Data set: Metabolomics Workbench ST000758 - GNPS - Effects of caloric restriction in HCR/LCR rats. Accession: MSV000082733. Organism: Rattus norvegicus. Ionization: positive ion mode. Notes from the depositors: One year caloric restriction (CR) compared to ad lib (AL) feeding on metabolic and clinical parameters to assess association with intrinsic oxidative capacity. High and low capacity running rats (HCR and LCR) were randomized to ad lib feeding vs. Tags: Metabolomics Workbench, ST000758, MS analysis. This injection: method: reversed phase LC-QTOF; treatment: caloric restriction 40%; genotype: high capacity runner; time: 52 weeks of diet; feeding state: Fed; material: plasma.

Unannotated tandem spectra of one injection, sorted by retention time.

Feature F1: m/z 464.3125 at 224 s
74.100|52 181.025|74 267.273|48 341.023|29 423.320|301 446.380|29 447.287|1000 464.315|293

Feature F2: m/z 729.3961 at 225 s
59.061|29 339.258|100 402.345|62 729.404|1000

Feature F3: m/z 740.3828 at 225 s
88.115|186 184.072|117 350.257|28 350.341|42 381.300|552 382.301|726 384.755|29 413.259|206 414.258|31 414.276|168 522.266|86 699.218|60 699.236|294 722.508|81 723.371|61 740.387|1000

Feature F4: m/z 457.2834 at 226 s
59.064|21 155.030|74 173.043|216 173.063|37 184.076|19 191.066|29 285.169|104 289.109|36 323.217|202 323.237|156 337.240|158 341.237|172 345.163|214 345.209|26 397.261|111 397.293|893 397.326|42 397.355|56 401.227|510 415.280|99 415.301|222 440.266|117 457.286|1000

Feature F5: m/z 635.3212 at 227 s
147.087|13 163.110|28 173.153|24 175.141|10 215.147|8 219.176|44 228.192|31 231.196|8 241.196|12 251.092|8 271.213|24 279.108|13 297.125|9 361.090|30 380.210|15 417.151|11 467.134|97 467.240|11 523.198|177 575.374|12 579.266|236 617.376|19 617.444|19 618.329|13 626.966|52 633.281|13 635.325|1000

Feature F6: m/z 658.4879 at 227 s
133.067|21 133.088|8 177.091|231 309.170|5 369.357|31 415.208|12 459.261|46 459.275|22 460.018|10 580.393|11 623.407|7 641.420|11 658.490|1000

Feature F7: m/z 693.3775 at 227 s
59.062|135 184.073|34 315.258|58 353.202|46 358.311|93 369.359|95 633.167|41 693.385|1000

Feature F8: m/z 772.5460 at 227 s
184.074|213 413.268|31 414.268|22 754.537|1000 772.544|596

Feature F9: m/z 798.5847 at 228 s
113.133|22 149.023|182 167.034|66 184.073|66 261.148|33 279.161|94 391.284|1000 408.304|28 780.551|180

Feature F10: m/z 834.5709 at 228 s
184.074|22 219.175|40 336.191|49 470.228|34 498.296|36 526.286|26 554.362|30 576.269|90 599.385|22 604.341|27 632.335|106 660.399|78 688.397|91 705.414|38 716.464|38 761.482|146 772.520|40 817.545|1000 834.569|427

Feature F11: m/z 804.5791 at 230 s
177.091|78 184.073|354 302.143|31 413.266|1000 414.271|999 591.345|28 744.329|39 754.541|262 772.545|124 773.462|35 786.562|507

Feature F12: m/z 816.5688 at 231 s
184.074|120 185.078|9 186.077|5 676.466|6 716.484|10 780.550|43 798.557|202 816.569|1000

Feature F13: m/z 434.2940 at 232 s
119.088|21 133.088|19 177.112|23 184.073|20 353.322|27 372.263|91 374.272|880 381.311|25 390.261|26 392.279|114 392.303|48 393.284|43 399.220|52 399.274|37 399.321|87 417.158|86 417.177|26 417.217|63 417.273|18 417.331|66 434.294|1000

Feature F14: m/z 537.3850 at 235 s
147.062|198 169.071|71 184.073|37 209.119|39 385.300|694 403.303|164 403.312|109 417.140|222 435.167|227 537.385|1000

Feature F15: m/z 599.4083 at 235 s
405.373|229 406.375|1000 430.368|57 430.386|25 448.383|60 471.385|37 472.386|63 528.372|35 539.372|40 546.372|53 546.391|71 582.405|98

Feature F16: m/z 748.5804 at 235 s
184.075|61 301.142|27 341.092|47 358.305|98 391.286|21 413.265|1000 730.559|27

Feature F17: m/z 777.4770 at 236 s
163.114|32 179.108|83 217.157|86 219.176|472 220.098|37 285.156|21 306.107|59 346.170|23 413.256|26 468.210|32 524.277|268 564.348|30 592.270|20 630.312|63 648.305|93 648.320|291 648.352|85 686.385|99 704.397|214 717.338|56 717.483|34 742.429|57 742.452|44 759.527|81 759.566|35 759.599|81 774.994|47 777.477|1000

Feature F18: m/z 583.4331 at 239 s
88.112|32 109.101|20 135.113|22 147.115|47 161.130|37 186.125|26 193.097|40 203.180|96 215.087|28 219.175|153 233.224|29 330.960|35 369.354|1000 369.379|32 383.326|117 383.345|56 400.944|38 463.352|41 523.302|88 523.370|230 530.489|66 566.289|46 566.427|46 566.481|46

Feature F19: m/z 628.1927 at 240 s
73.048|25 207.034|51 223.063|207 225.042|21 241.072|34 266.998|148 268.978|23 281.052|154 297.082|80 299.064|42 341.018|174 355.071|917 359.032|36 369.348|48 371.101|1000 429.090|133 445.121|267 593.161|82 611.169|60 611.327|31 628.196|650

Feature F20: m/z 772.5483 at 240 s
184.073|262 754.535|1000 772.545|944

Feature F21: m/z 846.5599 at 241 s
184.073|207 456.366|21 828.551|942 846.559|1000

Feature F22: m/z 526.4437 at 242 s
59.062|72 59.069|122 60.065|36 88.113|1000 89.058|88 133.084|81 133.089|108 133.100|108 136.060|55 136.064|109 177.109|156 184.068|127 327.198|520 355.210|88 491.440|52 509.415|555

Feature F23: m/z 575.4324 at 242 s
123.112|72 147.118|49 149.130|30 161.135|72 172.105|21 173.098|21 175.144|65 189.078|22 217.205|48 243.207|76 368.340|47 369.349|1000 575.427|134

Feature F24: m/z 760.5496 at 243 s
184.073|241 742.534|1000 760.544|624

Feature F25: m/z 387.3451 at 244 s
83.050|44 85.066|284 116.912|52 125.001|120 145.105|58 184.072|313 267.267|79 283.042|27 285.288|82 303.279|28 326.996|233 327.073|456 327.169|146 327.339|87 336.322|59 341.331|119 346.309|90 369.306|93 369.339|1000 370.121|124 370.336|227 370.358|206 378.792|209 387.348|570

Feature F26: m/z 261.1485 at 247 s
98.975|1000 99.978|511 139.001|93 140.005|140 141.006|780 158.999|545 160.006|497 160.036|636 177.013|52 201.010|111 201.027|446 201.063|271 201.095|334 244.088|184

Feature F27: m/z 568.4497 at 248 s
88.110|8 102.128|242 371.365|9 383.336|13 508.346|55 515.457|45 533.461|38 551.395|47 551.488|21 568.446|1000

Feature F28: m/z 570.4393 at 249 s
102.127|31 103.135|9 133.065|50 133.083|29 177.090|403 369.344|11 371.209|127 371.234|16 383.332|76 391.280|17 428.978|35 489.466|31 517.422|26 517.456|52 528.250|20 553.415|13 553.470|26 570.439|1000

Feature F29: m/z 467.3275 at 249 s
149.029|32 175.009|133 175.021|69 231.077|272 302.981|61 355.208|485 391.305|310 411.265|1000 425.355|143 432.346|145 449.436|129

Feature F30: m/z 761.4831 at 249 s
179.106|48 203.142|26 219.174|1000 632.337|23 688.396|45 743.542|73 744.458|110 761.484|983
